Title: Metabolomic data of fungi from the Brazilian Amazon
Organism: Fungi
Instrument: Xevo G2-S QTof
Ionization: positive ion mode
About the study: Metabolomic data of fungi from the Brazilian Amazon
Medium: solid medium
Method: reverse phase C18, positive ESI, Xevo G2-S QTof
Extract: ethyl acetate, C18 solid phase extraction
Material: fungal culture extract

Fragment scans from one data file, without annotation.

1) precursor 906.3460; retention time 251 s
136.0622/100, 813.0546/50, 601.4025/46, 901.8169/36, 622.1935/33, 897.6008/30, 389.7460/29, 879.7269/28, 842.0787/26, 886.1399/26, 607.2200/25

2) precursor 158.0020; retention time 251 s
102.0337/100, 110.0203/86, 120.0242/83, 106.9922/83, 130.0082/55, 125.9859/41, 111.0204/37, 102.0151/36, 158.0029/35, 102.0102/33, 128.9501/33, 113.9637/29, 112.0174/28, 141.9584/26

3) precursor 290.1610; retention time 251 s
136.0611/100, 205.0109/37, 131.0132/35, 103.0169/33, 149.0222/28, 119.0340/26, 121.0272/23, 177.0176/12, 137.0637/7, 132.0142/6, 137.0488/4, 147.0071/4, 150.0244/4, 137.0419/4

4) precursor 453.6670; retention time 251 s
120.0233/100, 102.0123/27, 113.0603/20, 349.0151/15, 173.0946/12, 143.0404/12, 431.1727/10, 436.9749/9, 430.6658/8, 439.1991/8, 366.9952/8, 424.1473/7, 114.0549/7, 227.0616/7

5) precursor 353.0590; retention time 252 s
261.0049/100, 205.0145/95, 221.0098/87, 246.9892/80, 277.0000/46, 135.0091/24, 262.0075/16, 206.0171/14, 247.9933/12, 233.0097/11, 219.0305/9, 222.0132/9, 202.9989/9, 177.0196/9
